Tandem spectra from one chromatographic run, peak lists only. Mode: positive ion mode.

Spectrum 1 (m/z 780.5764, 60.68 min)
x=762.708 y=10 | x=721.563 y=4 | x=639.670 y=100 | x=421.416 y=2 | x=394.345 y=11 | x=393.351 y=21 | x=392.348 y=15 | x=391.374 y=3 | x=390.332 y=8 | x=389.357 y=5 | x=388.433 y=8 | x=387.333 y=4 | x=364.307 y=4

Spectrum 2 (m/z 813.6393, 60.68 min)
x=795.930 y=13 | x=754.687 y=22 | x=753.764 y=4 | x=628.673 y=22 | x=627.833 y=4 | x=185.079 y=19 | x=184.061 y=100

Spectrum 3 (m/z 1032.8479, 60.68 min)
x=922.876 y=6 | x=887.169 y=6 | x=825.872 y=4 | x=802.091 y=6 | x=774.741 y=5 | x=625.503 y=5 | x=495.229 y=5 | x=337.308 y=15 | x=309.278 y=100 | x=281.246 y=34 | x=148.067 y=4 | x=133.085 y=8 | x=98.871 y=5

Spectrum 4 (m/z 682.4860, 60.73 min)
x=665.641 y=33 | x=664.781 y=100 | x=663.923 y=13 | x=647.682 y=14 | x=646.792 y=12 | x=624.785 y=11 | x=552.569 y=24 | x=551.624 y=9 | x=440.395 y=22 | x=439.246 y=17 | x=342.389 y=11 | x=341.377 y=19 | x=327.312 y=12 | x=311.372 y=13

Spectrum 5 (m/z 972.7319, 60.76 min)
x=673.842 y=7 | x=668.182 y=10 | x=630.609 y=14 | x=582.349 y=8 | x=463.240 y=7 | x=461.256 y=8 | x=289.163 y=9 | x=282.281 y=21 | x=264.268 y=100 | x=252.266 y=15 | x=218.244 y=7 | x=184.073 y=71 | x=181.806 y=7 | x=155.112 y=8

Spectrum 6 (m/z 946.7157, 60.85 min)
x=683.159 y=6 | x=604.612 y=7 | x=566.582 y=5 | x=505.788 y=8 | x=495.225 y=6 | x=493.667 y=5 | x=443.368 y=6 | x=423.934 y=6 | x=284.330 y=12 | x=282.274 y=11 | x=264.268 y=100 | x=184.073 y=53 | x=173.011 y=6 | x=105.003 y=6

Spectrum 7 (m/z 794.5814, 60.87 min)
x=776.799 y=6 | x=751.670 y=21 | x=735.693 y=29 | x=735.005 y=2 | x=653.677 y=100 | x=652.683 y=3 | x=639.679 y=5 | x=632.786 y=3 | x=614.655 y=7 | x=526.467 y=3 | x=407.469 y=2 | x=184.778 y=3 | x=184.029 y=46

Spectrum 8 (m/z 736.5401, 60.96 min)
x=612.565 y=2 | x=294.315 y=10 | x=266.283 y=2 | x=186.077 y=10 | x=185.076 y=25 | x=184.073 y=100 | x=125.000 y=2

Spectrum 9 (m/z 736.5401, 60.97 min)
x=719.739 y=9 | x=718.811 y=19 | x=717.863 y=6 | x=701.722 y=8 | x=676.748 y=5 | x=675.707 y=3 | x=663.511 y=57 | x=612.747 y=20 | x=595.714 y=8 | x=551.618 y=4 | x=294.329 y=17 | x=186.015 y=9 | x=185.087 y=20 | x=184.058 y=100

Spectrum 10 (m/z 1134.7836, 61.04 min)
x=1116.992 y=20 | x=1102.977 y=9 | x=1064.647 y=8 | x=1041.224 y=8 | x=973.015 y=63 | x=971.908 y=8 | x=744.542 y=9 | x=679.841 y=9 | x=632.632 y=7 | x=591.562 y=8 | x=503.456 y=7 | x=446.812 y=7 | x=366.747 y=8 | x=309.371 y=100

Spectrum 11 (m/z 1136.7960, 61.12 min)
x=1120.141 y=84 | x=1119.087 y=100 | x=1089.150 y=20 | x=1009.256 y=30 | x=975.227 y=26 | x=974.431 y=41 | x=962.667 y=22 | x=918.880 y=31 | x=815.045 y=20 | x=751.800 y=21 | x=650.873 y=51 | x=620.716 y=21 | x=561.525 y=19 | x=309.297 y=68

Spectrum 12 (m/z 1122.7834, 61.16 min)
x=1105.105 y=73 | x=1090.703 y=24 | x=1069.084 y=18 | x=1063.173 y=74 | x=1005.137 y=19 | x=829.820 y=16 | x=584.472 y=23 | x=549.448 y=20 | x=520.384 y=20 | x=339.408 y=32 | x=335.344 y=19 | x=309.362 y=100 | x=283.253 y=22 | x=255.243 y=18

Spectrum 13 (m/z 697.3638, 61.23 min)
x=680.276 y=100 | x=678.942 y=12 | x=641.688 y=5 | x=566.693 y=6 | x=340.033 y=23 | x=323.311 y=98 | x=311.319 y=2 | x=305.308 y=18

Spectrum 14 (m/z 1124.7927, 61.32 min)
x=1107.941 y=100 | x=1106.987 y=83 | x=1093.073 y=20 | x=1065.071 y=21 | x=1049.089 y=17 | x=992.558 y=19 | x=915.853 y=15 | x=857.880 y=24 | x=672.782 y=27 | x=615.832 y=17 | x=564.006 y=15 | x=516.559 y=16 | x=498.559 y=20 | x=423.015 y=15

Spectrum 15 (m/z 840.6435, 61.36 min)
x=822.972 y=7 | x=793.734 y=2 | x=782.833 y=3 | x=781.707 y=8 | x=780.984 y=4 | x=753.699 y=2 | x=742.713 y=2 | x=655.708 y=74 | x=654.768 y=3 | x=469.689 y=3 | x=184.840 y=7 | x=184.042 y=100

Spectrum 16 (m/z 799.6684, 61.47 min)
x=781.792 y=24 | x=740.628 y=4 | x=658.730 y=40 | x=657.765 y=3 | x=185.087 y=2 | x=184.083 y=100

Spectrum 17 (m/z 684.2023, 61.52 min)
x=429.088 y=40 | x=418.994 y=8 | x=400.984 y=11 | x=359.028 y=100 | x=355.069 y=62 | x=341.017 y=54 | x=299.061 y=19 | x=285.009 y=21 | x=281.051 y=11 | x=239.094 y=22 | x=225.042 y=31 | x=221.084 y=35 | x=167.055 y=9 | x=149.045 y=29

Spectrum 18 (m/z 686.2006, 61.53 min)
x=431.086 y=48 | x=361.025 y=100 | x=360.028 y=55 | x=359.028 y=96 | x=357.067 y=58 | x=356.070 y=33 | x=355.069 y=57 | x=343.015 y=48 | x=342.017 y=26 | x=341.017 y=48 | x=239.094 y=30 | x=225.042 y=46 | x=221.084 y=54 | x=149.044 y=54

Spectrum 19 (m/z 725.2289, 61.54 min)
x=707.746 y=29 | x=706.712 y=24 | x=682.662 y=7 | x=681.702 y=12 | x=669.679 y=16 | x=668.620 y=11 | x=666.600 y=13 | x=665.609 y=14 | x=627.647 y=13 | x=608.796 y=7 | x=601.604 y=9 | x=365.316 y=17 | x=364.326 y=100 | x=361.344 y=22

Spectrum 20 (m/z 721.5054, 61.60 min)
x=704.813 y=5 | x=703.824 y=13 | x=702.863 y=9 | x=580.645 y=11 | x=579.660 y=7 | x=578.755 y=2 | x=185.069 y=10 | x=184.092 y=100

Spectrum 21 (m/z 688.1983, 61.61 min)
x=433.083 y=26 | x=431.085 y=29 | x=363.023 y=43 | x=362.025 y=40 | x=361.025 y=100 | x=360.028 y=36 | x=359.031 y=33 | x=358.067 y=27 | x=357.067 y=59 | x=343.015 y=52 | x=225.042 y=27 | x=223.079 y=25 | x=221.084 y=30 | x=149.044 y=40

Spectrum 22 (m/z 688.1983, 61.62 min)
x=433.173 y=82 | x=432.168 y=65 | x=431.176 y=100 | x=430.212 y=29 | x=429.182 y=15 | x=359.116 y=8 | x=358.134 y=10 | x=357.136 y=18 | x=356.151 y=7 | x=355.165 y=6 | x=345.085 y=5 | x=344.086 y=6 | x=343.099 y=14 | x=342.092 y=5

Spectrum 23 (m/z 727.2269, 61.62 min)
x=709.860 y=69 | x=708.724 y=50 | x=684.739 y=54 | x=683.608 y=100 | x=670.732 y=13 | x=668.789 y=12 | x=667.654 y=26 | x=628.833 y=19 | x=609.839 y=21 | x=596.767 y=51 | x=595.715 y=13 | x=414.429 y=13 | x=365.411 y=16 | x=364.386 y=24

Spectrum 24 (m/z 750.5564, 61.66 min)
x=732.744 y=67 | x=732.030 y=15 | x=707.667 y=14 | x=663.683 y=15 | x=626.687 y=100 | x=609.732 y=26 | x=392.434 y=45 | x=390.351 y=86 | x=387.343 y=61 | x=365.410 y=14 | x=364.302 y=100 | x=361.391 y=21 | x=359.424 y=9 | x=184.107 y=25

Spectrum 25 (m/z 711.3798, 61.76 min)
x=694.240 y=90 | x=692.910 y=16 | x=692.212 y=3 | x=665.603 y=8 | x=655.609 y=8 | x=612.665 y=8 | x=591.651 y=3 | x=590.693 y=6 | x=586.688 y=3 | x=580.794 y=9 | x=441.210 y=3 | x=340.073 y=30 | x=337.362 y=100 | x=319.364 y=24

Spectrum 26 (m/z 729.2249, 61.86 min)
x=711.747 y=64 | x=710.732 y=35 | x=686.729 y=9 | x=685.588 y=17 | x=669.547 y=15 | x=612.878 y=18 | x=597.780 y=36 | x=483.526 y=9 | x=455.512 y=14 | x=393.418 y=14 | x=392.317 y=33 | x=391.310 y=24 | x=390.418 y=100 | x=339.397 y=21

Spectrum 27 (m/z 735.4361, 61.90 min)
x=718.261 y=41 | x=716.781 y=7 | x=594.682 y=4 | x=593.656 y=11 | x=592.628 y=2 | x=395.424 y=3 | x=394.325 y=3 | x=379.383 y=75 | x=361.389 y=30 | x=322.010 y=19 | x=184.933 y=8 | x=184.020 y=100

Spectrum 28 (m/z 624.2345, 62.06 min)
x=300.061 y=23 | x=299.061 y=31 | x=296.103 y=32 | x=295.102 y=35 | x=282.051 y=15 | x=281.050 y=19 | x=240.095 y=29 | x=239.094 y=61 | x=226.042 y=37 | x=225.042 y=86 | x=222.084 y=46 | x=221.083 y=100 | x=167.055 y=20 | x=149.044 y=56

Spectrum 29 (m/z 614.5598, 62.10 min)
x=596.568 y=6 | x=595.620 y=5 | x=441.449 y=4 | x=413.417 y=5 | x=280.263 y=6 | x=268.263 y=5 | x=266.285 y=11 | x=265.271 y=19 | x=264.268 y=100 | x=262.252 y=23 | x=250.252 y=27 | x=248.236 y=9 | x=109.101 y=5 | x=95.085 y=5

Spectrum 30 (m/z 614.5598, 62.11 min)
x=597.660 y=34 | x=596.691 y=100 | x=595.776 y=63 | x=584.768 y=8 | x=579.652 y=23 | x=359.156 y=7 | x=357.126 y=9 | x=340.412 y=8 | x=314.329 y=7 | x=266.258 y=8 | x=265.256 y=21 | x=264.280 y=64 | x=262.234 y=10 | x=250.279 y=8

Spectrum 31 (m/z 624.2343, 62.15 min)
x=369.121 y=9 | x=359.027 y=5 | x=355.069 y=8 | x=313.113 y=7 | x=299.061 y=39 | x=295.102 y=35 | x=281.050 y=27 | x=239.094 y=64 | x=225.042 y=90 | x=221.083 y=100 | x=209.011 y=5 | x=207.031 y=7 | x=167.055 y=17 | x=149.044 y=54

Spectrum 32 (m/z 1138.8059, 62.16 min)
x=1122.129 y=14 | x=1121.182 y=100 | x=1102.046 y=17 | x=1092.904 y=16 | x=1089.221 y=25 | x=1081.184 y=22 | x=1078.796 y=23 | x=853.583 y=20 | x=836.770 y=16 | x=778.680 y=20 | x=651.843 y=32 | x=552.612 y=21 | x=533.324 y=18 | x=486.458 y=25

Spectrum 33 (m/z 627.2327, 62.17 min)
x=610.174 y=100 | x=608.708 y=13 | x=446.185 y=11 | x=372.195 y=21 | x=371.195 y=22 | x=370.203 y=18 | x=369.195 y=9 | x=298.150 y=14 | x=297.151 y=19 | x=296.161 y=20 | x=295.141 y=15 | x=223.110 y=15 | x=222.121 y=15 | x=221.139 y=19

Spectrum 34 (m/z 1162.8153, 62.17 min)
x=1160.769 y=31 | x=1000.739 y=100 | x=999.741 y=37 | x=998.746 y=24 | x=879.241 y=23 | x=516.718 y=22 | x=359.297 y=21 | x=305.947 y=19 | x=202.806 y=19 | x=158.901 y=23 | x=148.860 y=20 | x=144.144 y=20 | x=125.106 y=22 | x=95.004 y=19

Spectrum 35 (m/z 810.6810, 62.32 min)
x=751.584 y=11 | x=627.589 y=30 | x=626.582 y=4 | x=605.547 y=5 | x=184.073 y=100 | x=146.981 y=18 | x=124.999 y=3

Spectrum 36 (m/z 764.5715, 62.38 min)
x=186.077 y=11 | x=185.076 y=25 | x=184.073 y=100 | x=125.000 y=2 | x=102.128 y=4

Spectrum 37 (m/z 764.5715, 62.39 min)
x=747.907 y=9 | x=746.915 y=19 | x=745.946 y=8 | x=729.806 y=4 | x=706.858 y=6 | x=704.837 y=4 | x=677.679 y=6 | x=623.634 y=32 | x=579.659 y=36 | x=491.553 y=11 | x=378.365 y=8 | x=186.097 y=9 | x=185.003 y=24 | x=184.058 y=100

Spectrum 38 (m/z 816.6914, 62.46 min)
x=186.077 y=11 | x=185.076 y=21 | x=184.073 y=100 | x=125.000 y=3

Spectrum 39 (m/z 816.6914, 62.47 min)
x=799.761 y=2 | x=798.744 y=33 | x=757.637 y=3 | x=631.675 y=4 | x=186.008 y=13 | x=184.985 y=26 | x=184.009 y=100

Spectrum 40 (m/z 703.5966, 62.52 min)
x=686.648 y=14 | x=685.754 y=100 | x=684.849 y=22 | x=671.801 y=6 | x=667.877 y=10 | x=647.576 y=16 | x=645.726 y=7 | x=644.743 y=6 | x=643.795 y=7 | x=365.327 y=43 | x=364.315 y=45 | x=340.349 y=13 | x=339.323 y=10 | x=184.066 y=94

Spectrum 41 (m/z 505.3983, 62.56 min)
x=497.081 y=57 | x=488.759 y=62 | x=486.678 y=85 | x=463.715 y=53 | x=447.670 y=61 | x=417.469 y=43 | x=378.654 y=48 | x=295.343 y=43 | x=193.237 y=61 | x=179.204 y=53 | x=151.190 y=100 | x=137.175 y=50 | x=123.032 y=59 | x=111.145 y=46

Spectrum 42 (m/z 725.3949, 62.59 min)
x=708.269 y=61 | x=706.654 y=2 | x=351.361 y=100 | x=340.003 y=23 | x=333.357 y=26

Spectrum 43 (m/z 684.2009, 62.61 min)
x=429.088 y=37 | x=418.994 y=8 | x=400.984 y=11 | x=359.028 y=100 | x=355.069 y=62 | x=341.017 y=53 | x=299.061 y=16 | x=285.009 y=20 | x=281.051 y=11 | x=239.094 y=21 | x=225.042 y=31 | x=221.084 y=34 | x=167.055 y=9 | x=149.045 y=28

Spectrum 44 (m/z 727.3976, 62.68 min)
x=710.486 y=100 | x=709.676 y=59 | x=708.502 y=11 | x=670.762 y=6 | x=353.422 y=71 | x=352.415 y=59 | x=351.353 y=97 | x=342.087 y=27 | x=341.111 y=12 | x=340.038 y=21 | x=238.270 y=2 | x=209.095 y=2

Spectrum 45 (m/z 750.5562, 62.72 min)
x=732.772 y=10 | x=731.871 y=4 | x=694.806 y=2 | x=627.511 y=3 | x=626.657 y=45 | x=609.643 y=2 | x=512.563 y=2 | x=392.382 y=7 | x=390.392 y=10 | x=387.364 y=5 | x=364.331 y=14 | x=185.960 y=8 | x=185.020 y=31 | x=184.046 y=100

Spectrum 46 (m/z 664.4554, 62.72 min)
x=647.760 y=7 | x=646.805 y=7 | x=629.658 y=4 | x=609.452 y=2 | x=608.488 y=100 | x=607.505 y=15 | x=552.408 y=13 | x=551.481 y=3

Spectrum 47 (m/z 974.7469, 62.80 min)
x=783.197 y=5 | x=737.129 y=5 | x=725.404 y=6 | x=632.635 y=10 | x=454.390 y=6 | x=282.278 y=12 | x=266.989 y=56 | x=265.987 y=8 | x=264.268 y=100 | x=252.269 y=9 | x=224.978 y=12 | x=184.072 y=16 | x=106.884 y=7 | x=105.888 y=5

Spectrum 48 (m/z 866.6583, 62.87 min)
x=849.902 y=4 | x=848.956 y=9 | x=848.311 y=7 | x=808.811 y=3 | x=807.701 y=9 | x=806.689 y=3 | x=754.952 y=3 | x=749.864 y=3 | x=727.901 y=2 | x=681.656 y=15 | x=524.681 y=2 | x=496.552 y=3 | x=184.874 y=3 | x=184.025 y=100

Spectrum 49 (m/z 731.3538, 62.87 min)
x=731.353 y=59 | x=690.456 y=5 | x=625.730 y=5 | x=534.025 y=6 | x=494.847 y=5 | x=468.329 y=5 | x=467.232 y=5 | x=437.765 y=5 | x=334.692 y=5 | x=261.239 y=6 | x=257.800 y=6 | x=184.073 y=100 | x=168.852 y=4 | x=136.941 y=5

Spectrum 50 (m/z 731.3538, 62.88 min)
x=713.813 y=12 | x=712.761 y=38 | x=393.232 y=8 | x=392.339 y=100 | x=339.323 y=25 | x=184.062 y=13

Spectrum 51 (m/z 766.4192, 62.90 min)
x=625.511 y=6 | x=604.602 y=3 | x=588.606 y=5 | x=586.592 y=3 | x=282.278 y=12 | x=264.268 y=100 | x=252.268 y=11 | x=236.237 y=6 | x=184.073 y=55 | x=164.008 y=3 | x=123.116 y=2 | x=121.101 y=3 | x=120.966 y=3 | x=116.106 y=2

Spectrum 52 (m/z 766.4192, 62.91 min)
x=749.727 y=16 | x=748.916 y=23 | x=747.870 y=8 | x=723.637 y=14 | x=710.616 y=7 | x=707.547 y=9 | x=668.692 y=11 | x=625.618 y=79 | x=604.723 y=34 | x=588.693 y=18 | x=586.695 y=100 | x=406.414 y=8 | x=264.302 y=59 | x=184.075 y=9

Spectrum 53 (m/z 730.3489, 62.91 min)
x=712.701 y=19 | x=711.825 y=6 | x=589.630 y=3 | x=393.279 y=2 | x=392.336 y=100 | x=339.339 y=21 | x=184.079 y=2

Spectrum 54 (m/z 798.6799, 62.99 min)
x=781.596 y=5 | x=780.777 y=51 | x=755.668 y=14 | x=739.653 y=82 | x=738.814 y=8 | x=657.703 y=74 | x=618.733 y=7 | x=613.718 y=5 | x=525.551 y=8 | x=459.412 y=47 | x=340.367 y=5 | x=309.289 y=49 | x=184.980 y=5 | x=184.018 y=100

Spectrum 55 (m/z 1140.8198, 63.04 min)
x=1122.979 y=100 | x=1109.096 y=46 | x=1085.213 y=20 | x=1081.270 y=35 | x=1022.435 y=32 | x=1012.760 y=16 | x=1007.315 y=22 | x=812.880 y=16 | x=789.760 y=16 | x=580.469 y=18 | x=564.476 y=22 | x=542.573 y=16 | x=514.505 y=31 | x=513.481 y=16

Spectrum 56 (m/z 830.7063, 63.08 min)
x=813.880 y=3 | x=812.911 y=15 | x=787.726 y=14 | x=771.681 y=12 | x=770.791 y=2 | x=689.773 y=4 | x=668.779 y=100 | x=647.673 y=2 | x=645.729 y=5 | x=446.430 y=2 | x=185.088 y=2 | x=184.143 y=9

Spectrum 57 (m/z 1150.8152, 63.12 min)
x=1133.171 y=100 | x=1118.997 y=25 | x=1105.031 y=31 | x=1091.143 y=88 | x=1017.246 y=45 | x=864.633 y=24 | x=840.970 y=23 | x=804.647 y=23 | x=548.558 y=68 | x=546.685 y=35 | x=540.378 y=25 | x=514.322 y=22 | x=507.808 y=25 | x=501.479 y=31

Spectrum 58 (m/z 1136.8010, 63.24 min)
x=1119.097 y=100 | x=1101.177 y=32 | x=1077.092 y=33 | x=1074.993 y=23 | x=975.026 y=65 | x=974.147 y=38 | x=651.582 y=22 | x=650.773 y=56 | x=648.734 y=22 | x=647.945 y=38 | x=631.668 y=28 | x=629.899 y=32 | x=534.551 y=62 | x=516.749 y=23

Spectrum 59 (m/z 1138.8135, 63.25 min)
x=1122.068 y=20 | x=1121.173 y=100 | x=1107.208 y=25 | x=1103.197 y=20 | x=1079.274 y=21 | x=976.031 y=9 | x=951.699 y=10 | x=907.066 y=15 | x=902.883 y=9 | x=882.905 y=14 | x=614.583 y=10 | x=603.770 y=19 | x=535.507 y=10 | x=528.517 y=11

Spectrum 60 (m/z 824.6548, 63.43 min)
x=806.703 y=3 | x=766.781 y=2 | x=765.727 y=100 | x=764.736 y=35 | x=683.722 y=48 | x=641.708 y=4 | x=184.065 y=32

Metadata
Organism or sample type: Homo sapiens
Mass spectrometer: LTQ Orbitrap Velos
This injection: time: 36 h; treatment: mock infection (control); material: primary lung fibroblasts; method: lipidomics LC-MS/MS, HSST3 column, positive mode
Title: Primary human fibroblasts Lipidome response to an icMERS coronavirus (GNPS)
